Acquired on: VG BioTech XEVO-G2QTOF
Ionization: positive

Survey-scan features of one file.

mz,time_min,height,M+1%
111.045,3.08,1.9e2,-
325.089,3.08,1.8e2,-
169.048,3.10,5.1e2,-
358.200,3.10,2.7e2,-
181.085,3.10,2.3e2,-
295.127,3.12,8.5e2,-
340.195,3.12,4.8e2,-
498.008,3.12,4.2e2,-
454.017,3.12,3.1e2,-
249.121,3.12,2.6e2,-
658.136,3.12,2.2e2,-
823.319,3.12,1.9e2,-
543.222,3.12,1.7e2,-
202.122,3.15,7.4e2,-
183.065,3.15,3.7e2,-
361.097,3.15,3.0e2,-
760.216,3.17,7.0e2,-
217.155,3.17,2.9e2,-
148.061,3.17,2.0e2,-
398.206,3.17,1.6e2,-
149.095,3.20,5.3e2,-
131.086,3.20,5.2e2,-
434.237,3.20,4.9e2,-
145.100,3.20,2.7e2,-
163.109,3.20,2.0e2,-
406.207,3.20,1.7e2,-
127.075,3.22,8.9e2,-
438.142,3.22,3.5e2,-
121.064,3.22,2.8e2,-
163.078,3.22,2.3e2,-
186.958,3.22,1.9e2,-
158.005,3.22,1.4e2,-
251.139,3.23,5.1e2,-
130.966,3.23,4.1e2,-
201.164,3.23,3.4e2,-
427.120,3.23,2.9e2,-
182.987,3.23,2.2e2,-
605.229,3.23,2.0e2,-
443.113,3.25,6.3e2,-
403.155,3.25,4.7e2,-
131.089,3.25,2.9e2,-
758.203,3.25,2.8e2,-
356.190,3.25,1.8e2,-
223.070,3.25,1.4e2,-
406.164,3.29,5.0e2,-
127.040,3.29,4.1e2,-
219.173,3.29,4.1e2,-
97.027,3.29,3.6e2,-
196.065,3.29,2.7e2,-
428.151,3.29,2.2e2,-
502.243,3.29,2.0e2,-
395.076,3.31,7.6e2,-
374.148,3.31,5.9e2,-
163.059,3.31,2.8e2,-
757.209,3.31,2.5e2,-
388.153,3.31,2.4e2,-
532.192,3.31,2.3e2,-
308.194,3.33,3.9e2,-
499.224,3.33,2.6e2,-
154.989,3.33,2.2e2,-
196.075,3.33,2.0e2,-
205.095,3.33,2.0e2,-
128.950,3.34,3.6e2,-
307.096,3.34,3.2e2,-
165.056,3.34,3.0e2,-
169.979,3.34,2.7e2,-
501.247,3.34,2.4e2,-
182.983,3.34,2.2e2,-
141.959,3.34,2.0e2,-
486.227,3.34,1.3e2,-
153.091,3.35,1.8e2,-
337.139,3.35,1.8e2,-
431.181,3.35,1.6e2,-
175.148,3.37,8.9e2,-
197.117,3.37,6.5e2,-
500.235,3.37,6.4e2,-
167.109,3.37,4.5e2,-
173.130,3.37,3.2e2,-
606.277,3.38,7.9e2,-
171.994,3.38,2.0e2,-
757.220,3.38,2.0e2,-
133.102,3.38,1.8e2,-
370.111,3.42,4.2e2,-
624.306,3.42,1.9e2,-
193.049,3.42,1.9e2,-
153.128,3.42,1.3e2,-
449.039,3.43,8.2e2,-
149.022,3.43,6.6e2,-
603.222,3.43,5.0e2,-
129.054,3.43,2.7e2,-
158.006,3.43,2.4e2,-
225.079,3.43,2.2e2,-
193.072,3.44,4.2e2,-
152.105,3.44,1.6e2,-
308.198,3.45,4.9e2,-
251.136,3.45,3.4e2,-
263.138,3.45,1.4e2,-
334.134,3.46,4.4e2,-
151.080,3.46,2.7e2,-
203.179,3.46,2.1e2,-
201.164,3.46,8.5e2,17
189.129,3.46,4.9e2,-
425.161,3.46,4.3e2,-
161.131,3.46,3.3e2,-
387.205,3.46,2.8e2,-
151.076,3.46,2.5e2,-
429.149,3.46,1.6e2,-
193.122,3.48,4.3e2,-
503.253,3.48,3.1e2,-
456.248,3.48,3.0e2,-
163.111,3.48,3.0e2,-
950.266,3.48,2.1e2,-
217.159,3.48,2.1e2,-
135.116,3.48,1.9e2,-
151.111,3.48,1.7e2,-
209.155,3.48,1.6e2,-
137.097,3.48,1.3e2,-
400.223,3.49,6.0e2,-
240.160,3.49,3.5e2,-
186.956,3.49,3.1e2,-
660.172,3.49,1.9e2,-
229.143,3.49,1.6e2,-
123.081,3.49,1.6e2,-
342.138,3.49,1.5e2,-
136.083,3.49,1.4e2,-
502.258,3.50,8.6e2,-
428.246,3.50,5.2e2,-
113.061,3.50,4.2e2,-
534.242,3.50,3.4e2,-
437.115,3.50,1.5e2,-
165.126,3.50,1.4e2,-
328.118,3.50,1.4e2,-
565.204,3.50,1.3e2,-
141.054,3.51,6.4e2,-
312.124,3.51,4.8e2,-
165.053,3.51,3.5e2,-
400.208,3.51,3.1e2,-
215.075,3.51,3.0e2,-
753.323,3.51,2.4e2,-
169.977,3.51,2.3e2,-
501.244,3.52,2.7e2,-
113.963,3.52,1.6e2,-
185.116,3.52,1.3e2,-
186.959,3.55,2.8e2,-
233.154,3.55,1.9e2,-
293.101,3.56,3.5e2,-
181.055,3.56,2.9e2,-
139.039,3.56,2.0e2,-
593.221,3.56,1.4e2,-
241.069,3.57,5.7e2,-
500.063,3.57,3.7e2,-
608.289,3.57,1.7e2,-
115.039,3.59,8.3e2,-
121.028,3.59,5.7e2,-
469.128,3.59,5.5e2,21
97.028,3.59,5.2e2,-
85.028,3.59,4.6e2,-
163.061,3.59,4.6e2,-
127.040,3.59,3.9e2,-
454.228,3.59,2.0e2,-
465.184,3.60,5.1e2,-
133.051,3.60,3.3e2,-
498.219,3.60,2.6e2,-
145.103,3.60,2.1e2,-
437.149,3.62,5.4e2,-
498.226,3.62,2.6e2,-
109.100,3.62,1.8e2,-
191.105,3.62,1.7e2,-
223.056,3.62,1.5e2,-
141.091,3.63,2.2e2,-
476.194,3.63,2.2e2,-
584.226,3.63,2.0e2,-
152.107,3.63,1.6e2,-
202.952,3.63,1.4e2,-
343.082,3.64,6.4e2,-
325.075,3.64,3.2e2,-
110.020,3.64,3.2e2,-
530.243,3.64,2.8e2,-
191.141,3.64,2.3e2,-
474.183,3.64,1.9e2,-
173.128,3.64,1.8e2,-
133.103,3.64,1.4e2,-
688.259,3.65,8.5e2,-
163.113,3.65,4.3e2,-
151.038,3.65,3.8e2,-
158.002,3.65,3.3e2,-
135.076,3.65,2.5e2,-
205.096,3.65,2.0e2,-
159.116,3.65,1.9e2,-
484.232,3.65,1.7e2,-
154.989,3.65,1.6e2,-
468.191,3.65,1.5e2,-
210.120,3.65,1.3e2,-
151.073,3.65,1.3e2,-
250.635,3.66,5.4e2,-
195.065,3.66,3.0e2,-
111.020,3.66,2.9e2,-
199.987,3.66,1.6e2,-
477.303,3.69,2.5e2,-
181.121,3.69,2.1e2,-
